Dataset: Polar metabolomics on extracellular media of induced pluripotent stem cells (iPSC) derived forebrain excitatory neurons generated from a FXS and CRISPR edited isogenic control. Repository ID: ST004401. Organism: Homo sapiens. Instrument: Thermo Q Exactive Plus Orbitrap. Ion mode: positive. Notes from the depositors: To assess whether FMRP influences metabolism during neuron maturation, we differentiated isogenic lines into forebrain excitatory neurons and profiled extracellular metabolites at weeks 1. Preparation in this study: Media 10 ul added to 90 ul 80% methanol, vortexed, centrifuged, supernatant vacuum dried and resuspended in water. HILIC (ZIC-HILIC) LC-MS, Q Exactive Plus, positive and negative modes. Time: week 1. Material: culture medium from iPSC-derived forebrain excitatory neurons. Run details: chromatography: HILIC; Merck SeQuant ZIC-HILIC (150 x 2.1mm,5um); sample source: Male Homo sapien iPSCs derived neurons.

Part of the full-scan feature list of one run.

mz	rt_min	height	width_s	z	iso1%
234.077	8.00	1.3e7	30	1	7
250.051	8.00	2.0e6	42	1	8
133.069	8.03	2.0e6	9	1	11
114.055	8.03	7.8e5	17	-	-
132.066	8.05	3.4e7	14	1	5
86.061	8.05	3.8e6	14	1	6
86.097	8.05	1.8e6	26	-	-
258.110	8.05	1.3e6	13	1	10
116.071	8.08	3.0e7	6	1	6
162.112	8.08	9.8e6	6	1	8
239.106	8.08	7.5e6	6	1	7
88.076	8.08	4.3e6	22	-	-
224.128	8.08	3.3e6	182	1	11
261.088	8.08	2.8e6	6	-	-
194.118	8.08	1.6e6	181	-	-
130.159	8.08	1.4e6	24	-	-
119.090	8.08	1.4e6	71	-	-
131.118	8.08	1.2e6	7	-	-
70.066	8.08	9.1e5	12	-	-
155.154	8.08	8.9e5	10	-	-
120.081	8.08	7.3e5	22	-	-
218.113	8.08	6.9e5	10	-	-
188.071	8.08	5.9e5	7	-	-
149.023	8.08	5.4e5	32	-	-
132.077	8.10	3.1e6	14	1	5
111.056	8.10	1.0e6	9	-	-
280.092	8.10	6.4e5	13	1	12
93.045	8.10	5.6e5	12	-	-
90.055	8.12	7.2e6	12	1	3
111.075	8.12	1.1e6	13	1	6
318.129	8.12	9.4e5	29	1	12
389.047	8.15	4.8e5	14	-	-
178.059	8.17	6.8e6	19	1	7
309.129	8.17	9.7e5	14	1	16
83.061	8.20	1.2e6	24	-	-
104.107	8.20	7.1e5	32	1	7
84.045	8.22	7.9e6	6	-	-
159.149	8.24	1.3e6	19	1	9
169.058	8.27	4.5e6	13	1	7
151.048	8.27	9.0e5	12	1	8
191.040	8.27	6.6e5	17	-	-
152.032	8.27	6.2e5	10	-	-
113.108	8.29	6.3e5	14	-	-
130.050	8.32	5.4e7	13	1	0
147.076	8.32	5.2e7	14	1	6
84.045	8.32	1.2e7	7	1	5
131.053	8.32	3.2e6	13	1	3
111.056	8.32	2.8e6	17	1	5
131.118	8.32	2.0e6	29	1	7
101.071	8.32	1.2e6	13	1	5
95.061	8.32	1.2e6	45	-	-
111.075	8.32	9.7e5	14	-	-
126.055	8.32	6.7e5	33	1	8
171.076	8.34	1.4e6	14	1	9
148.073	8.34	4.7e5	13	-	-
74.097	8.36	4.9e6	7	-	-
365.105	8.44	2.8e6	17	1	13
83.061	8.44	1.1e6	14	-	-
268.103	8.44	9.8e5	14	1	11
133.061	8.44	9.7e5	7	1	5
129.066	8.44	7.5e5	38	1	8
113.108	8.44	7.1e5	10	-	-
576.193	8.46	1.1e6	20	1	20
120.066	8.48	1.3e6	28	-	-
90.092	8.48	8.1e5	129	-	-
112.087	8.48	7.0e5	23	-	-
74.097	8.51	5.3e6	7	-	-
130.159	8.51	9.9e5	29	-	-
104.071	8.56	6.3e5	7	1	6
139.018	8.58	5.5e5	62	-	-
83.061	8.68	1.5e6	6	1	6
72.081	8.68	1.0e6	26	-	-
106.050	8.70	5.3e6	9	1	4
157.074	8.70	6.4e5	64	-	-
110.072	8.73	2.0e7	59	1	5
156.077	8.75	6.3e7	61	1	7
95.061	8.75	1.2e6	30	-	-
88.040	8.75	7.4e5	13	-	-
93.045	8.75	6.9e5	40	1	6
162.097	8.77	7.4e5	58	-	-
113.108	8.77	7.0e5	7	-	-
112.087	8.77	6.9e5	44	-	-
150.014	8.77	6.8e5	20	-	-
445.165	8.77	6.0e5	20	1	18
130.159	8.89	8.3e5	14	-	-
111.075	8.94	5.9e5	13	-	-
74.097	8.97	5.8e6	25	-	-
116.071	8.97	2.8e6	36	-	-
86.097	8.97	1.3e6	32	-	-
113.108	8.97	8.1e5	10	-	-
88.076	8.99	3.3e6	52	-	-
119.090	8.99	8.1e5	35	-	-
184.073	8.99	7.0e5	19	1	8
72.081	9.02	9.9e5	19	-	-
74.097	9.04	6.0e6	10	-	-
111.056	9.06	1.6e6	38	-	-
86.097	9.09	1.4e6	13	-	-
123.041	9.11	1.0e6	49	-	-
104.071	9.11	4.7e5	7	-	-
296.097	9.14	5.2e5	13	1	11
132.102	9.21	1.9e6	20	-	-
113.108	9.23	8.4e5	19	-	-
104.071	9.23	5.1e5	12	-	-
72.081	9.26	9.3e5	19	-	-
119.090	9.36	7.7e5	4	-	-
241.031	9.43	6.0e5	16	1	8
214.082	9.50	1.1e6	16	1	10
113.108	9.50	8.6e5	13	-	-
104.071	9.50	5.6e5	12	-	-
116.071	9.55	2.1e6	16	-	-
132.102	9.55	2.0e6	19	-	-
130.159	9.55	1.0e6	42	-	-
110.072	9.57	1.0e7	39	1	6
88.076	9.57	3.1e6	12	-	-
309.165	9.57	8.5e5	13	1	13
120.066	9.60	4.7e5	19	1	6
113.108	9.65	8.6e5	9	-	-
74.097	9.67	7.4e6	44	-	-
111.056	9.67	2.8e6	30	-	-
104.107	9.67	1.8e6	7	-	-
86.097	9.67	1.4e6	20	-	-
116.071	9.69	2.1e6	20	-	-
132.102	9.69	2.0e6	115	-	-
104.071	9.69	5.9e5	16	1	6
239.014	9.72	1.0e6	33	-	-
130.159	9.72	9.3e5	9	-	-
139.123	9.72	5.9e5	55	-	-
104.107	9.74	6.2e6	4	-	-
88.076	9.77	3.4e6	16	-	-
113.108	9.77	8.7e5	7	-	-
130.159	9.82	9.9e5	28	-	-
104.107	9.84	3.0e7	6	-	-
114.092	9.84	5.2e5	65	-	-
72.081	9.89	1.0e6	71	-	-
116.071	9.96	1.8e6	41	-	-
104.107	10.03	1.3e8	19	1	0
105.111	10.03	7.4e6	19	1	2
144.048	10.03	8.9e5	7	-	-
139.018	10.03	8.0e5	55	1	4
90.092	10.03	6.6e5	6	-	-
86.097	10.08	1.3e6	12	-	-
105.104	10.11	4.9e5	17	-	-
88.076	10.13	3.3e6	22	-	-
110.072	10.13	2.7e6	17	-	-
337.171	10.15	3.1e6	13	1	12
86.097	10.15	1.2e6	4	-	-
74.097	10.18	7.1e6	16	-	-
123.041	10.20	1.3e6	96	1	13
113.108	10.20	8.8e5	30	-	-
128.954	10.20	5.7e5	57	-	-
309.165	10.20	5.5e5	13	1	13
265.112	10.27	1.5e7	30	1	13
122.071	10.27	5.7e6	30	1	7
144.048	10.27	2.4e6	30	1	5
113.108	10.37	9.1e5	10	-	-
74.097	10.40	8.2e6	19	-	-
105.111	10.42	9.7e5	13	-	-
140.082	10.42	8.2e5	16	1	6
140.082	10.49	9.8e5	15	-	-
86.097	10.57	1.0e6	7	-	-
74.097	10.69	7.9e6	15	-	-
140.082	10.74	6.0e5	9	-	-
88.076	10.76	3.2e6	16	-	-
130.159	10.91	1.0e6	47	-	-
74.097	10.98	7.9e6	7	1	5
116.071	10.98	1.6e6	25	-	-
74.097	11.10	9.5e6	12	-	-
116.071	11.10	2.0e6	13	-	-
90.092	11.10	7.1e5	15	-	-
74.097	11.17	9.2e6	6	1	5
123.040	11.22	1.1e6	16	-	-
74.097	11.25	9.1e6	12	-	-
130.159	11.25	1.0e6	16	-	-
86.097	11.27	1.2e6	55	-	-
123.041	11.32	1.3e6	20	1	12
90.092	11.39	6.5e5	12	-	-
111.092	11.39	6.2e5	115	-	-
88.076	11.54	3.1e6	9	-	-
130.159	11.54	1.0e6	17	-	-
116.071	11.56	1.7e6	36	-	-
86.097	11.56	1.0e6	48	-	-
90.092	11.56	7.2e5	12	-	-
74.097	11.63	9.6e6	26	1	5
132.102	11.66	1.3e6	12	-	-
123.040	11.66	1.2e6	9	-	-
72.081	11.66	9.5e5	22	-	-
132.102	11.76	1.3e6	23	-	-
139.018	11.78	6.8e5	138	-	-
128.954	11.85	5.3e5	79	-	-
116.071	11.88	1.6e6	19	-	-
123.041	11.88	1.2e6	28	-	-
111.092	11.88	6.7e5	35	-	-
74.097	11.90	9.8e6	6	-	-
130.159	11.90	1.0e6	12	-	-
90.092	11.90	7.1e5	17	-	-
74.097	11.95	9.8e6	15	-	-
72.081	11.97	8.4e5	15	-	-
131.086	12.05	5.1e5	306	-	-
130.159	12.17	1.0e6	16	-	-
74.097	12.19	1.0e7	6	-	-
116.071	12.19	1.4e6	6	-	-
111.092	12.19	6.8e5	10	-	-
74.097	12.24	1.0e7	10	-	-
130.159	12.26	1.0e6	6	-	-
123.041	12.29	1.2e6	48	-	-
72.081	12.34	9.4e5	17	-	-
90.092	12.34	7.1e5	12	-	-
116.071	12.36	1.7e6	13	-	-
75.100	12.36	5.6e5	38	-	-
74.097	12.46	1.2e7	9	-	-
72.081	12.46	9.9e5	14	-	-
88.076	12.48	3.5e6	23	-	-
90.092	12.48	7.1e5	25	-	-
84.081	12.51	4.0e6	10	-	-
233.150	12.51	8.0e5	20	1	11
251.160	12.53	8.6e6	20	1	11
130.159	12.53	1.1e6	7	-	-
462.248	12.55	8.2e5	16	1	19
116.071	12.60	1.6e6	10	-	-
191.077	12.60	7.0e5	25	1	8
84.081	12.63	5.2e6	12	1	6
148.116	12.63	1.1e6	17	1	2
113.108	12.63	1.1e6	9	-	-
147.113	12.65	1.5e7	17	1	0
130.086	12.65	1.1e7	19	1	0
358.200	12.65	1.3e6	19	1	13
131.090	12.65	7.8e5	17	1	5
129.102	12.65	6.7e5	23	1	8
191.103	12.65	6.6e5	20	1	8
132.102	12.67	1.2e6	106	-	-
86.097	12.67	9.0e5	13	-	-
234.077	12.70	1.0e6	27	1	8
139.123	12.75	1.2e6	351	-	-
111.092	12.75	7.9e5	54	-	-
74.097	12.77	1.2e7	17	-	-
130.159	12.82	1.1e6	9	-	-
72.081	12.82	9.3e5	14	-	-
90.092	12.82	7.0e5	14	-	-
75.100	12.84	5.7e5	12	-	-
116.071	12.87	1.5e6	7	-	-
72.081	12.87	9.0e5	6	-	-
130.159	12.94	1.1e6	13	-	-
86.097	12.99	8.0e5	13	-	-
144.982	13.04	2.1e6	112	1	5
74.097	13.06	1.2e7	19	-	-
90.092	13.06	7.0e5	16	-	-
130.098	13.13	6.0e5	27	1	7
386.206	13.16	1.4e6	23	1	15
175.119	13.18	4.7e7	26	1	7
74.097	13.18	1.3e7	9	-	-
181.139	13.18	1.4e6	25	-	-
88.076	13.20	3.5e6	38	-	-
130.159	13.20	1.2e6	29	-	-
176.116	13.20	6.6e5	26	1	7
219.109	13.20	5.5e5	22	1	9
197.101	13.23	8.9e5	25	-	-
158.092	13.23	6.1e5	25	-	-
146.980	13.25	9.2e5	116	-	-
74.097	13.28	1.3e7	10	-	-
116.071	13.30	2.1e6	39	-	-
86.097	13.30	9.2e5	38	-	-
90.092	13.30	7.9e5	23	-	-
112.087	13.30	5.8e5	19	-	-
74.097	13.35	1.2e7	7	-	-
88.076	13.42	3.4e6	17	-	-
72.081	13.47	8.1e5	12	-	-
123.041	13.54	1.1e6	35	-	-
112.087	13.59	6.8e5	45	1	7
74.097	13.61	1.2e7	14	-	-
116.071	13.61	1.7e6	17	-	-
90.092	13.66	7.1e5	15	-	-
74.097	13.71	1.2e7	6	1	4
123.041	13.74	1.2e6	12	1	14
74.097	13.78	1.3e7	7	-	-
86.097	13.83	7.4e5	12	-	-
90.092	13.83	7.2e5	12	-	-
74.097	13.86	1.4e7	30	-	-
88.076	13.86	3.6e6	17	-	-
72.081	13.86	1.0e6	17	-	-
130.159	13.88	1.3e6	28	-	-
111.092	13.95	6.5e5	45	-	-
123.041	14.15	1.2e6	26	1	13
88.076	14.17	3.4e6	20	-	-
116.071	14.17	1.7e6	22	-	-
90.092	14.17	7.3e5	12	-	-
86.097	14.20	7.5e5	17	-	-
86.097	14.41	7.7e5	19	-	-
116.071	14.51	1.9e6	46	-	-
74.097	14.53	1.3e7	30	-	-
88.076	14.56	3.5e6	32	-	-
90.092	14.56	7.6e5	26	-	-
86.097	14.63	6.9e5	6	-	-
86.097	14.73	7.4e5	19	-	-
74.097	14.82	1.3e7	6	-	-
88.076	14.82	3.4e6	6	-	-
90.092	14.82	7.4e5	12	-	-
74.097	14.95	1.5e7	16	-	-
123.040	14.95	1.1e6	6	-	-
90.092	14.95	7.8e5	6	-	-
88.076	14.97	3.6e6	12	-	-
90.092	15.04	7.4e5	10	-	-
123.041	15.09	1.1e6	10	1	13
90.092	15.16	7.5e5	9	-	-
116.071	15.31	1.7e6	13	-	-
131.086	15.33	5.0e5	38	-	-
90.092	15.45	8.0e5	16	-	-
74.097	15.48	1.4e7	28	-	-
86.097	15.48	7.5e5	22	-	-
90.092	15.53	7.5e5	19	-	-
88.076	15.62	3.7e6	15	-	-
131.086	15.70	5.1e5	19	-	-
74.097	15.77	1.5e7	25	-	-
111.092	15.79	6.4e5	73	-	-
130.159	15.84	1.5e6	131	-	-
123.041	15.84	1.1e6	33	-	-
116.071	15.94	2.2e6	33	-	-
88.076	15.96	4.0e6	22	-	-
72.081	16.01	1.6e6	126	-	-
74.097	16.11	1.4e7	10	-	-
74.097	16.20	1.5e7	20	-	-
111.092	16.23	6.5e5	32	-	-
116.071	16.25	1.7e6	23	-	-
88.076	16.28	3.7e6	10	-	-
128.954	16.33	5.2e5	190	-	-
